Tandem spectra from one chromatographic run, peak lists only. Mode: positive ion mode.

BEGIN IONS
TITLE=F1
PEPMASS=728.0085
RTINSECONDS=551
97.104 12
115.112 23
124.089 13
151.112 18
167.054 17
173.153 22
187.082 13
209.121 16
227.125 13
239.097 19
249.147 15
262.257 20
263.251 15
277.182 14
299.210 13
341.020 16
343.233 13
347.281 13
359.028 15
369.232 15
371.242 13
372.238 16
383.347 18
389.265 15
415.207 18
417.224 32
419.239 17
429.263 18
445.257 26
445.290 15
447.265 32
474.285 22
661.456 15
724.469 17
725.516 49
728.008 100
END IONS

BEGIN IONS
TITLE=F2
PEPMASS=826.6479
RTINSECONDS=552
89.063 3
133.085 4
144.077 3
147.049 5
165.090 4
169.088 3
171.138 3
193.113 3
197.080 3
197.156 3
199.170 16
200.173 4
204.974 3
221.141 5
223.069 4
227.201 88
228.204 16
229.210 4
237.153 4
239.067 3
251.058 3
255.233 100
256.234 20
283.171 4
283.264 20
284.264 8
388.248 3
459.287 3
543.330 3
545.310 3
569.354 5
823.573 6
823.912 3
824.505 3
824.640 14
826.656 6
END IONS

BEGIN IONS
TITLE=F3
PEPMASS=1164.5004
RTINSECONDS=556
89.060 38
119.054 64
120.058 10
133.087 81
145.068 44
147.048 100
159.101 37
163.079 72
165.057 12
167.054 19
175.096 14
177.114 56
187.115 11
189.095 14
190.093 13
191.075 22
207.106 97
208.107 14
231.142 14
233.120 19
239.093 14
240.097 13
251.129 57
252.134 16
295.158 15
299.064 25
301.057 11
355.072 18
429.084 15
513.309 13
557.332 11
645.377 11
1161.526 11
1161.785 60
1162.791 53
1164.501 21
END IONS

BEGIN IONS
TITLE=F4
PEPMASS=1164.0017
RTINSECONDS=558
75.029 9
87.047 10
89.062 35
115.076 11
117.038 9
119.053 34
133.087 100
134.089 15
145.069 11
147.048 73
148.049 10
159.103 20
163.079 53
167.057 19
177.112 34
187.120 10
189.096 33
207.105 77
208.105 15
225.043 16
233.119 14
239.096 22
251.130 52
283.174 10
295.155 22
299.061 9
309.189 10
339.184 9
355.069 9
356.068 13
383.212 10
513.306 9
514.315 12
1161.786 55
1162.030 15
1164.003 24
END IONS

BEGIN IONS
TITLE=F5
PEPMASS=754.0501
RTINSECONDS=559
115.113 52
117.093 21
123.086 13
147.051 14
163.117 13
173.154 100
174.157 15
175.131 23
203.179 14
207.101 13
214.157 14
227.201 63
228.208 16
231.197 18
233.176 43
241.218 25
255.232 15
267.110 15
311.214 18
313.193 17
345.234 20
369.263 15
371.241 21
389.251 20
411.363 30
427.305 20
429.281 25
442.240 13
443.235 18
469.263 15
483.337 15
592.448 13
END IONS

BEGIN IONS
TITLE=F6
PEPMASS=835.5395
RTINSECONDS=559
116.088 9
117.094 9
123.093 10
125.088 8
133.090 9
156.077 8
177.114 16
203.131 8
227.200 65
228.204 14
232.132 10
234.126 8
255.234 25
256.228 19
270.978 9
271.174 9
283.263 30
284.268 18
306.160 10
311.296 32
312.300 17
327.249 14
355.071 11
415.268 9
445.248 10
481.267 15
525.290 10
677.500 9
757.020 14
770.001 8
775.589 9
777.979 8
832.603 21
833.574 25
833.612 24
835.542 100
END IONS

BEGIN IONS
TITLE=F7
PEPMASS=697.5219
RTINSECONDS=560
102.054 5
107.087 11
125.049 5
125.098 7
133.091 8
167.108 6
172.121 6
175.112 6
177.112 13
182.106 5
192.072 5
208.108 5
227.205 7
249.111 5
283.186 6
309.281 11
310.184 5
310.281 8
311.296 12
377.231 5
387.214 6
389.222 5
401.234 6
413.263 6
413.310 7
415.203 5
443.352 5
455.216 5
533.412 8
538.779 5
659.443 5
693.872 5
694.496 40
694.636 7
695.498 26
697.523 100
END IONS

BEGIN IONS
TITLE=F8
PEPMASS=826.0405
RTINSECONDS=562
89.063 8
123.120 5
131.072 5
133.088 20
135.080 7
145.065 5
147.049 10
165.095 6
177.113 12
191.077 6
227.167 5
227.201 6
233.035 6
233.122 9
239.097 5
255.232 6
257.178 6
282.249 6
283.262 6
299.063 8
303.024 5
311.291 6
313.207 5
359.031 5
481.241 7
481.278 8
569.334 6
679.437 13
747.478 6
792.002 6
796.545 5
822.549 9
822.905 7
823.258 5
823.391 6
823.554 100
END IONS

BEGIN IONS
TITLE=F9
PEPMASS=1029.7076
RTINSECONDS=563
89.061 5
117.037 3
119.053 18
121.031 2
133.087 14
147.048 13
148.051 5
163.079 16
167.056 3
177.113 8
189.094 4
191.075 2
195.051 4
207.105 17
209.102 2
221.139 4
227.202 18
228.205 6
233.120 4
239.096 4
251.133 6
252.134 2
255.232 12
256.232 3
257.241 5
281.051 3
283.263 12
284.266 9
299.066 6
339.186 3
383.214 3
430.097 4
469.284 4
1025.759 4
1027.700 4
1029.704 100
END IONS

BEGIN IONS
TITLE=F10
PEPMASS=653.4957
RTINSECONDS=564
83.046 3
87.051 3
121.092 4
139.072 3
145.121 4
149.096 3
153.091 8
177.115 4
181.086 4
183.093 3
193.163 3
229.199 3
234.221 3
281.241 3
283.262 9
284.266 7
297.279 10
298.280 6
301.186 6
303.195 3
309.278 9
311.292 10
312.297 3
314.184 3
325.270 3
337.276 3
363.267 3
373.232 3
381.159 3
385.236 4
385.311 3
497.382 4
651.473 6
651.510 6
651.569 4
653.496 100
END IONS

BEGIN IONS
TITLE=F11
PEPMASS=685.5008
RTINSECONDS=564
95.086 3
133.097 3
137.055 4
139.075 4
151.146 5
167.048 3
197.121 3
225.043 4
228.144 3
235.163 3
295.186 3
298.174 4
299.058 5
303.017 4
317.170 5
324.063 3
327.253 83
328.255 13
359.027 5
375.214 8
377.227 4
385.182 3
391.253 4
400.217 4
401.228 100
402.233 18
403.240 9
429.097 4
431.273 5
527.394 23
528.395 4
535.064 3
629.507 3
682.531 5
683.478 5
685.502 63
END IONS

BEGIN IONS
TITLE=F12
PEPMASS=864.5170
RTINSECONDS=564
101.061 7
133.086 40
147.049 22
158.964 8
165.057 11
171.138 14
177.115 13
189.098 8
191.076 9
199.171 14
227.202 14
255.234 8
267.235 8
268.038 11
268.992 11
283.032 25
284.028 16
285.044 24
286.043 13
287.146 10
309.279 12
312.064 12
353.218 7
365.206 8
435.225 8
453.233 100
454.238 33
455.234 21
456.233 8
477.275 15
663.478 14
666.811 7
768.449 10
847.492 8
861.631 9
862.633 9
END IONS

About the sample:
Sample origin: Homo sapiens
MS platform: maXis
Method: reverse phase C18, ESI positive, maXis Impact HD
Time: lab visit
Clinical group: transplant recipients, chronic illness
Treatment: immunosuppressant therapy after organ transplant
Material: face skin swab
Extract: methanol 100%
Side: Right
Dataset: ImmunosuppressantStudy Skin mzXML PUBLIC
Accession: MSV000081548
